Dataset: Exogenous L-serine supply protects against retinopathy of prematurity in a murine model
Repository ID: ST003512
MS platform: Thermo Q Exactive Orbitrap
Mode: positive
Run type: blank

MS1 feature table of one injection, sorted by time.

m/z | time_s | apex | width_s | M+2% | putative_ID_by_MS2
73.077 | 526 | 2.3e5 | 6 | - |
98.072 | 526 | 1.8e5 | 6 | - |
101.071 | 526 | 1.0e5 | 6 | - |
84.056 | 526 | 6.3e4 | 6 | - |
75.056 | 526 | 5.5e4 | 7 | - |
104.071 | 531 | 4.8e5 | 380 | - |
112.051 | 531 | 3.4e5 | 271 | - |
103.955 | 534 | 1.6e5 | 14 | - |
124.087 | 537 | 2.1e5 | 31 | - |
105.954 | 537 | 6.3e4 | 21 | - |
103.955 | 541 | 1.6e5 | 8 | - |
152.056 | 549 | 1.1e6 | 14 | - |
306.080 | 549 | 7.7e5 | 14 | - |
284.098 | 549 | 5.1e5 | 14 | - |
103.955 | 549 | 1.8e5 | 7 | - |
105.954 | 549 | 6.8e4 | 18 | - |
322.054 | 551 | 6.5e5 | 14 | 6 |
103.955 | 558 | 1.8e5 | 8 | - |
103.955 | 562 | 1.7e5 | 15 | - |
204.122 | 573 | 3.0e5 | 12 | - |
124.087 | 573 | 2.0e5 | 35 | - |
118.086 | 574 | 4.8e5 | 12 | - |
149.023 | 584 | 5.5e5 | 10 | - |
103.955 | 587 | 1.8e5 | 41 | - |
239.000 | 587 | 1.2e5 | 389 | - |
282.119 | 589 | 3.5e5 | 10 | - |
150.077 | 589 | 5.8e4 | 11 | - |
72.081 | 591 | 3.2e5 | 25 | - |
105.953 | 591 | 6.7e4 | 15 | - |
182.081 | 594 | 5.9e5 | 12 | - |
136.075 | 594 | 2.4e5 | 12 | - |
165.054 | 594 | 1.6e5 | 12 | - |
123.044 | 594 | 9.5e4 | 12 | - |
192.108 | 594 | 9.1e4 | 12 | - |
91.055 | 594 | 7.4e4 | 16 | - |
119.049 | 594 | 5.4e4 | 14 | - |
105.954 | 595 | 6.2e4 | 22 | - |
124.087 | 600 | 1.8e5 | 7 | - |
130.086 | 607 | 6.5e4 | 14 | - |
348.069 | 610 | 2.3e5 | 7 | - |
268.103 | 610 | 1.7e5 | 10 | - |
203.052 | 620 | 5.8e4 | 15 | - |
103.955 | 621 | 1.5e5 | 7 | - |
103.955 | 625 | 1.5e5 | 11 | - |
105.954 | 625 | 6.1e4 | 14 | - |
385.128 | 629 | 7.9e4 | 15 | - |
103.955 | 636 | 1.5e5 | 19 | - |
124.087 | 638 | 2.5e5 | 214 | - |
98.072 | 638 | 9.6e4 | 6 | - |
139.123 | 638 | 7.2e4 | 154 | - |
112.087 | 638 | 6.6e4 | 6 | - |
105.954 | 638 | 6.3e4 | 24 | - |
144.927 | 645 | 6.5e4 | 140 | - |
128.953 | 646 | 1.1e5 | 140 | - |
116.071 | 648 | 2.2e6 | 11 | - | C5H10NO2+
70.066 | 648 | 2.6e5 | 12 | - |
122.084 | 648 | 1.5e5 | 11 | - |
205.067 | 654 | 5.9e4 | 15 | - |
332.561 | 656 | 7.2e4 | 14 | - |
103.955 | 657 | 1.6e5 | 12 | - |
664.115 | 657 | 7.7e4 | 15 | - |
123.055 | 657 | 5.6e4 | 19 | - |
105.954 | 659 | 6.0e4 | 14 | - |
192.024 | 672 | 1.2e5 | 8 | - |
105.954 | 672 | 5.4e4 | 11 | - |
148.060 | 674 | 3.5e6 | 11 | 1 |
130.050 | 674 | 1.2e6 | 11 | - | C5H8NO3+
84.045 | 674 | 9.4e5 | 11 | - |
98.984 | 674 | 1.7e5 | 20 | - |
195.002 | 674 | 6.4e4 | 9 | - |
173.020 | 674 | 5.9e4 | 9 | - |
170.042 | 674 | 5.7e4 | 10 | - |
126.022 | 680 | 6.9e5 | 15 | 3 |
88.040 | 680 | 1.3e5 | 10 | - |
169.985 | 680 | 1.2e5 | 15 | - |
148.003 | 680 | 1.2e5 | 15 | - |
263.082 | 680 | 6.6e4 | 76 | - |
88.076 | 681 | 1.0e5 | 86 | - |
105.953 | 681 | 5.8e4 | 7 | - |
185.164 | 685 | 1.4e5 | 28 | - |
102.055 | 686 | 2.5e5 | 26 | - |
212.042 | 688 | 3.6e5 | 12 | - |
132.076 | 688 | 1.1e5 | 14 | - |
134.044 | 692 | 6.1e5 | 21 | - |
74.061 | 692 | 1.9e5 | 14 | - |
178.008 | 692 | 8.4e4 | 11 | - |
120.065 | 693 | 5.9e5 | 12 | - |
125.076 | 693 | 5.4e4 | 12 | - |
170.092 | 695 | 3.7e5 | 17 | - |
428.035 | 697 | 8.0e4 | 24 | - |
103.955 | 699 | 1.4e5 | 21 | - |
162.076 | 699 | 1.4e5 | 14 | - |
99.092 | 702 | 8.1e4 | 21 | - |
105.954 | 702 | 5.6e4 | 31 | - |
132.065 | 703 | 1.4e6 | 13 | - |
86.060 | 703 | 2.0e5 | 15 | - |
174.087 | 705 | 1.3e5 | 79 | - |
162.112 | 710 | 3.3e6 | 13 | - | C7H16NO3+
160.180 | 710 | 1.2e5 | 119 | - |
276.118 | 713 | 1.4e5 | 11 | - |
205.081 | 713 | 9.7e4 | 12 | - |
128.953 | 713 | 9.5e4 | 29 | - |
144.927 | 713 | 6.7e4 | 28 | - |
132.048 | 718 | 1.0e5 | 7 | - |
132.104 | 720 | 2.2e5 | 4 | - |
168.076 | 720 | 5.4e4 | 19 | - |
90.055 | 724 | 1.5e6 | 11 | - |
169.058 | 724 | 8.0e5 | 8 | - |
114.066 | 724 | 4.5e5 | 7 | - |
185.032 | 724 | 2.3e5 | 9 | - |
151.047 | 724 | 1.2e5 | 7 | - |
152.031 | 724 | 7.6e4 | 9 | - |
132.076 | 725 | 6.0e7 | 11 | - |
133.080 | 725 | 2.8e6 | 11 | - |
133.073 | 725 | 6.0e5 | 11 | - |
103.955 | 725 | 1.4e5 | 11 | - |
191.039 | 725 | 9.2e4 | 11 | - |
155.042 | 725 | 8.7e4 | 12 | - |
147.010 | 725 | 7.8e4 | 22 | - |
158.153 | 726 | 2.5e5 | 13 | - |
147.043 | 726 | 1.4e5 | 11 | - |
130.022 | 726 | 1.3e5 | 11 | - |
105.954 | 726 | 7.3e4 | 16 | - |
190.118 | 726 | 5.6e4 | 9 | - |
132.104 | 728 | 4.1e5 | 9 | - |
147.076 | 729 | 1.9e7 | 12 | - |
130.050 | 729 | 1.6e7 | 10 | 4 |
84.045 | 729 | 4.8e6 | 12 | - |
101.071 | 729 | 3.4e5 | 10 | - |
252.143 | 729 | 8.6e4 | 113 | - |
142.948 | 729 | 8.1e4 | 16 | - |
102.055 | 729 | 7.3e4 | 13 | - |
148.073 | 730 | 1.2e5 | 10 | - |
133.060 | 732 | 3.5e5 | 13 | - |
130.077 | 732 | 1.5e5 | 11 | - |
198.943 | 732 | 6.6e4 | 57 | - |
105.954 | 734 | 6.1e4 | 12 | - |
254.938 | 737 | 6.6e4 | 54 | - |
110.027 | 740 | 1.6e5 | 10 | - |
129.066 | 741 | 4.3e5 | 11 | - |
217.129 | 741 | 9.9e4 | 11 | - |
200.997 | 744 | 1.7e5 | 41 | - |
316.893 | 744 | 5.9e4 | 37 | - |
256.927 | 745 | 1.7e5 | 22 | - |
280.963 | 745 | 1.1e5 | 22 | - |
98.984 | 745 | 1.1e5 | 24 | - |
336.893 | 745 | 7.5e4 | 19 | - |
148.060 | 748 | 3.6e5 | 11 | - |
305.097 | 749 | 5.2e5 | 10 | 1 |
176.961 | 749 | 4.3e5 | 50 | - |
350.155 | 749 | 1.7e5 | 8 | - |
327.079 | 749 | 8.0e4 | 11 | - |
278.909 | 749 | 6.1e4 | 34 | - |
343.053 | 749 | 6.1e4 | 10 | - |
156.076 | 755 | 2.7e6 | 27 | - |
258.109 | 755 | 1.1e6 | 11 | 1 |
110.071 | 755 | 1.0e6 | 27 | 1 |
118.079 | 755 | 2.8e5 | 25 | - |
165.087 | 756 | 8.7e5 | 25 | - |
364.064 | 756 | 2.0e5 | 12 | - |
152.056 | 756 | 9.9e4 | 16 | - |
106.050 | 760 | 1.0e6 | 11 | - |
176.102 | 760 | 4.2e5 | 14 | - |
83.061 | 760 | 1.6e5 | 22 | - |
157.080 | 760 | 1.5e5 | 26 | - |
88.040 | 760 | 1.1e5 | 11 | - |
103.955 | 760 | 1.1e5 | 6 | - |
146.117 | 760 | 7.4e4 | 12 | - |
146.123 | 763 | 5.7e4 | 7 | - |
76.040 | 764 | 9.2e5 | 11 | - |
146.092 | 767 | 1.2e7 | 11 | - |
86.060 | 767 | 3.5e5 | 11 | - |
128.082 | 767 | 1.7e5 | 9 | - |
147.089 | 767 | 1.1e5 | 9 | - |
127.098 | 767 | 5.4e4 | 51 | - |
277.102 | 769 | 1.2e6 | 9 | 1 |
103.955 | 769 | 1.3e5 | 25 | - |
142.938 | 769 | 5.5e4 | 16 | - |
118.061 | 771 | 9.3e5 | 11 | - |
160.133 | 782 | 1.3e5 | 14 | - |
220.003 | 785 | 2.0e5 | 18 | - |
142.026 | 786 | 2.0e6 | 14 | 1 |
164.008 | 786 | 2.7e5 | 24 | - |
283.044 | 786 | 2.7e5 | 13 | - |
343.011 | 786 | 1.1e5 | 14 | - |
244.039 | 786 | 7.8e4 | 17 | - |
159.076 | 788 | 1.5e6 | 10 | - |
176.102 | 788 | 1.4e6 | 10 | - |
305.026 | 788 | 7.3e4 | 14 | - |
113.071 | 789 | 1.3e5 | 10 | - |
87.044 | 792 | 2.9e6 | 10 | - |
86.060 | 792 | 2.7e6 | 11 | - |
105.074 | 792 | 3.6e5 | 10 | - |
69.034 | 792 | 2.2e5 | 11 | - |
80.050 | 792 | 7.8e4 | 10 | - |
104.071 | 793 | 7.9e6 | 11 | - |
104.052 | 796 | 5.7e4 | 10 | - |
427.094 | 802 | 1.3e5 | 10 | 7 |
103.955 | 804 | 1.2e5 | 30 | - |
118.086 | 807 | 4.8e5 | 11 | - |
291.129 | 807 | 1.8e5 | 10 | - |
101.060 | 807 | 1.2e5 | 8 | - |
100.076 | 807 | 1.1e5 | 14 | - |
184.118 | 815 | 1.1e5 | 7 | - |
613.157 | 818 | 1.1e6 | 10 | 5 |
307.082 | 818 | 6.6e5 | 10 | - |
635.139 | 818 | 1.5e5 | 11 | 7 |
307.584 | 818 | 1.2e5 | 10 | - |
286.086 | 818 | 8.1e4 | 18 | - |
185.070 | 820 | 6.0e4 | 15 | - |
184.073 | 821 | 1.8e7 | 20 | 1 | C5H15NO4P+
125.000 | 821 | 1.9e5 | 18 | - |
86.097 | 821 | 1.9e5 | 27 | - |
262.049 | 822 | 1.6e6 | 20 | 3 |
98.984 | 822 | 1.3e5 | 20 | - |
340.027 | 822 | 7.2e4 | 24 | - |
263.049 | 822 | 5.7e4 | 18 | - |
206.054 | 824 | 2.2e5 | 30 | - |
184.119 | 824 | 1.2e5 | 9 | - |
184.028 | 824 | 1.1e5 | 12 | - |
222.028 | 824 | 7.0e4 | 20 | - |
103.955 | 825 | 1.1e5 | 10 | - |
203.052 | 825 | 6.8e4 | 9 | - |
227.113 | 829 | 3.8e5 | 12 | - |
444.030 | 829 | 1.0e5 | 22 | - |
223.074 | 832 | 1.1e5 | 12 | - |
103.955 | 832 | 9.6e4 | 7 | - |
215.015 | 841 | 8.1e4 | 77 | - |
103.955 | 843 | 1.1e5 | 12 | - |
399.143 | 847 | 4.3e5 | 28 | - |
103.955 | 852 | 1.2e5 | 59 | - |
142.948 | 854 | 5.8e4 | 113 | - |
400.147 | 854 | 5.6e4 | 29 | - |
276.154 | 857 | 7.5e4 | 11 | - |
220.925 | 862 | 5.6e4 | 109 | - |
464.080 | 888 | 1.5e5 | 8 | - |
106.086 | 916 | 1.8e5 | 30 | - |
263.082 | 926 | 8.1e4 | 68 | - |
90.092 | 937 | 1.2e5 | 22 | - |
344.057 | 938 | 3.3e6 | 9 | 2 |
322.076 | 938 | 2.4e6 | 9 | 2 |
360.031 | 938 | 1.5e6 | 7 | 6 |
367.133 | 938 | 3.6e5 | 7 | - |
304.065 | 938 | 2.5e5 | 9 | - |
194.044 | 938 | 1.3e5 | 9 | - |
276.070 | 938 | 1.2e5 | 7 | - |
665.126 | 938 | 1.1e5 | 7 | - |
212.055 | 938 | 9.3e4 | 9 | - |
286.055 | 938 | 7.2e4 | 10 | - |
258.060 | 938 | 6.5e4 | 9 | - |
366.039 | 940 | 1.0e5 | 10 | - |
276.154 | 940 | 5.3e4 | 9 | - |
263.082 | 949 | 1.0e5 | 51 | - |
225.126 | 949 | 6.7e4 | 237 | - |
144.927 | 958 | 5.3e4 | 54 | - |
160.180 | 960 | 1.4e5 | 152 | - |
239.001 | 962 | 1.8e5 | 134 | - |
128.953 | 976 | 9.8e4 | 51 | - |
247.108 | 976 | 7.8e4 | 50 | - |
103.955 | 977 | 1.2e5 | 165 | - |
138.058 | 977 | 5.5e4 | 165 | - |
229.050 | 978 | 3.4e5 | 57 | - |
281.047 | 978 | 1.0e5 | 131 | - |
72.081 | 980 | 2.2e5 | 163 | - |
130.097 | 985 | 1.5e5 | 26 | - |
70.066 | 985 | 8.3e4 | 29 | - |
184.073 | 995 | 2.5e5 | 29 | - |
197.988 | 995 | 2.1e5 | 433 | - |
189.123 | 995 | 1.2e5 | 48 | - |
223.044 | 995 | 9.9e4 | 464 | - |
278.861 | 998 | 1.2e5 | 26 | - |
257.932 | 999 | 2.9e6 | 18 | 1 |
514.857 | 999 | 1.1e5 | 8 | - |
335.909 | 999 | 8.7e4 | 23 | - |
519.812 | 999 | 6.6e4 | 16 | - |
262.887 | 1000 | 7.2e5 | 26 | - |
274.958 | 1000 | 8.6e4 | 16 | - |
497.830 | 1000 | 6.3e4 | 9 | - |
284.869 | 1007 | 2.2e5 | 37 | - |
300.843 | 1008 | 9.3e4 | 37 | - |
242.641 | 1025 | 1.1e5 | 21 | - |
224.094 | 1032 | 1.9e5 | 506 | - |
90.092 | 1044 | 1.4e5 | 45 | - |
263.082 | 1046 | 5.8e4 | 80 | - |
134.117 | 1076 | 7.5e4 | 18 | - |
103.955 | 1077 | 1.0e5 | 7 | - |
104.088 | 1100 | 5.6e4 | 14 | - |
104.126 | 1102 | 7.6e4 | 5 | - |
104.107 | 1105 | 7.6e6 | 31 | - |
105.110 | 1105 | 4.4e5 | 30 | - |
137.071 | 1108 | 3.6e5 | 21 | - |
104.088 | 1108 | 8.2e4 | 23 | - |
104.126 | 1113 | 6.2e4 | 12 | - |
337.898 | 1127 | 9.7e4 | 12 | - |
103.955 | 1130 | 1.0e5 | 15 | - |
104.071 | 1134 | 1.2e5 | 201 | - |
103.955 | 1135 | 1.1e5 | 23 | - |
126.102 | 1135 | 6.4e4 | 43 | - |
281.047 | 1141 | 1.1e5 | 276 | - |
139.018 | 1146 | 8.3e4 | 508 | - |
103.955 | 1159 | 1.1e5 | 14 | - |
203.150 | 1177 | 4.8e5 | 24 | 4 |
103.955 | 1181 | 1.1e5 | 25 | - |
239.000 | 1186 | 2.3e5 | 275 | - |
86.097 | 1197 | 2.4e6 | 66 | - |
103.955 | 1204 | 9.7e4 | 7 | - |
120.047 | 1207 | 9.0e4 | 291 | - |
97.992 | 1210 | 1.3e5 | 487 | - |
138.058 | 1211 | 6.6e4 | 290 | - |
103.955 | 1213 | 9.8e4 | 8 | - |
133.097 | 1230 | 6.7e5 | 24 | - |
116.071 | 1230 | 6.2e5 | 24 | - |
115.087 | 1230 | 1.4e5 | 24 | - |
70.066 | 1232 | 1.3e5 | 25 | - |
103.955 | 1232 | 1.1e5 | 32 | - |
189.134 | 1255 | 6.3e4 | 25 | - |
103.955 | 1261 | 1.0e5 | 22 | - |
103.955 | 1273 | 9.6e4 | 7 | - |
229.049 | 1275 | 4.5e5 | 270 | - |
103.955 | 1279 | 9.7e4 | 10 | - |
234.917 | 1283 | 1.1e5 | 50 | - |
128.953 | 1289 | 1.0e6 | 54 | - |
168.945 | 1289 | 6.2e4 | 47 | - |
274.909 | 1290 | 6.3e4 | 44 | - |
103.955 | 1295 | 9.9e4 | 18 | - |
175.143 | 1295 | 5.8e4 | 69 | - |
250.891 | 1300 | 7.4e4 | 14 | - |
176.875 | 1309 | 8.7e5 | 15 | 21 |
298.812 | 1309 | 1.2e5 | 10 | - |
103.955 | 1309 | 9.5e4 | 14 | - |
338.805 | 1309 | 7.1e4 | 13 | - |
216.867 | 1309 | 6.6e4 | 20 | - |
282.838 | 1311 | 1.6e5 | 61 | - |
322.831 | 1314 | 9.8e4 | 72 | - |
94.930 | 1315 | 8.9e5 | 44 | - |
96.928 | 1315 | 1.2e5 | 42 | - |
372.829 | 1321 | 9.5e4 | 29 | - |
103.955 | 1321 | 8.8e4 | 8 | - |
80.954 | 1321 | 8.5e4 | 21 | - |
160.901 | 1322 | 2.6e6 | 33 | 14 |
78.956 | 1322 | 1.1e6 | 23 | - |
250.891 | 1322 | 4.8e5 | 17 | 6 |
266.865 | 1322 | 3.3e5 | 30 | - |
290.883 | 1322 | 2.4e5 | 18 | - |
200.893 | 1322 | 2.0e5 | 26 | - |
306.857 | 1322 | 2.0e5 | 30 | - |
274.909 | 1322 | 1.2e5 | 14 | - |
356.855 | 1322 | 9.9e4 | 18 | - |
144.927 | 1323 | 5.6e6 | 18 | 7 |
128.953 | 1323 | 5.3e6 | 14 | 1 |
184.919 | 1323 | 3.8e5 | 15 | - |
234.917 | 1323 | 2.8e5 | 12 | - |
168.945 | 1323 | 2.4e5 | 12 | - |
412.821 | 1326 | 5.9e4 | 28 | - |
263.082 | 1338 | 6.5e4 | 65 | - |
388.802 | 1340 | 6.3e4 | 54 | - |
103.955 | 1341 | 8.6e4 | 8 | - |
84.912 | 1345 | 6.3e4 | 37 | - |
130.086 | 1347 | 6.2e5 | 19 | - |
147.112 | 1348 | 9.3e5 | 19 | - |
84.081 | 1348 | 4.4e5 | 21 | - |
155.126 | 1350 | 7.5e4 | 18 | - |
213.074 | 1358 | 8.9e4 | 23 | 7 |
116.071 | 1359 | 9.5e4 | 30 | - |
130.097 | 1360 | 1.4e5 | 25 | - |
158.092 | 1360 | 1.3e5 | 26 | - |
175.118 | 1362 | 9.7e6 | 27 | - | Arginine, C6H14N4O2 [M+H]+
185.126 | 1362 | 3.3e6 | 25 | - |
176.115 | 1362 | 1.3e5 | 23 | - |
184.123 | 1362 | 1.2e5 | 25 | - |
175.077 | 1365 | 6.7e4 | 7 | - |
103.955 | 1367 | 7.8e4 | 18 | - |
175.160 | 1369 | 6.5e4 | 8 | - |
189.134 | 1374 | 8.5e4 | 22 | - |
103.955 | 1383 | 9.4e4 | 14 | - |
189.159 | 1395 | 2.7e5 | 37 | - |
103.955 | 1396 | 9.4e4 | 35 | - |
161.128 | 1406 | 5.7e5 | 28 | - |
246.180 | 1409 | 1.1e6 | 24 | - |
103.955 | 1442 | 8.5e4 | 22 | - |
103.955 | 1446 | 7.5e4 | 10 | - |
103.955 | 1463 | 8.8e4 | 21 | - |
103.955 | 1477 | 8.0e4 | 15 | - |
103.955 | 1493 | 8.4e4 | 8 | - |
175.144 | 1510 | 1.2e5 | 57 | - |
103.955 | 1510 | 8.0e4 | 11 | - |
103.955 | 1521 | 8.6e4 | 5 | - |
103.955 | 1526 | 8.0e4 | 10 | - |
103.955 | 1539 | 8.6e4 | 18 | - |
103.955 | 1569 | 7.4e4 | 10 | - |
103.955 | 1615 | 6.9e4 | 21 | - |
103.955 | 1649 | 6.7e4 | 14 | - |
103.955 | 1681 | 6.4e4 | 14 | - |
103.955 | 1732 | 6.4e4 | 6 | - |
103.955 | 1737 | 6.2e4 | 10 | - |
103.955 | 1747 | 5.5e4 | 5 | - |
103.955 | 1789 | 5.4e4 | 15 | - |
